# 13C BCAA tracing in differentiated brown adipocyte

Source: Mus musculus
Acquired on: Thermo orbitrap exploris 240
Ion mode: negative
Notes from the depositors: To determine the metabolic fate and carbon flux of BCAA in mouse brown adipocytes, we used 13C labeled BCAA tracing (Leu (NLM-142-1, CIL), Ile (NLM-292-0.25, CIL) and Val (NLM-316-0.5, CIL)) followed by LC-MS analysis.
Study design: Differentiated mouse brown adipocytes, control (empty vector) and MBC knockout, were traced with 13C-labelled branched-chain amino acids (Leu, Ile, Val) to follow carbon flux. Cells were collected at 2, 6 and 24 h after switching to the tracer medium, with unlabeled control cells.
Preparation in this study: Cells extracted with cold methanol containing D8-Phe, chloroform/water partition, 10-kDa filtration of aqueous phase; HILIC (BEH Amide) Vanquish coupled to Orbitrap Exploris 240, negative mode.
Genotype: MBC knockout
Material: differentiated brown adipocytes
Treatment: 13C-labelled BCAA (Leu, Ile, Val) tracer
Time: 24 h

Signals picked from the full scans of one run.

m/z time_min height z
300.0397 3.11 1.4e5 -
267.1087 3.11 1.2e5 -
212.0412 3.11 9.3e4 -
209.0667 3.13 6.6e5 1
113.0245 3.13 2.8e5 -
143.9915 3.13 1.8e5 -
392.0895 3.13 1.7e5 1
283.0287 3.13 7.9e4 -
457.1651 3.13 7.5e4 -
149.0456 3.14 9.9e5 1
71.0139 3.14 4.0e5 -
179.0381 3.14 3.3e5 -
129.0558 3.14 2.3e5 -
179.0351 3.14 1.6e5 -
235.9738 3.14 1.2e5 -
104.0619 3.14 1.2e5 -
158.0612 3.14 1.1e5 -
101.9809 3.14 6.7e4 -
201.0256 3.16 1.0e6 1
172.9579 3.16 6.2e5 -
131.0350 3.16 3.5e5 -
106.0411 3.16 1.7e5 -
156.0014 3.16 1.4e5 -
103.0586 3.16 1.1e5 -
99.0064 3.16 1.1e5 -
314.9280 3.16 9.9e4 -
391.2851 3.16 6.9e4 -
209.9690 3.17 2.9e5 -
119.0170 3.17 2.4e5 -
341.1449 3.17 2.2e5 1
196.9944 3.17 1.1e5 -
232.9791 3.17 9.3e4 -
206.9944 3.17 7.3e4 -
236.9924 3.18 2.0e5 1
344.1194 3.18 1.9e5 -
141.0557 3.18 1.5e5 -
223.0588 3.18 1.0e5 -
109.0408 3.18 9.6e4 -
299.0065 3.18 8.3e4 -
99.0451 3.18 8.0e4 -
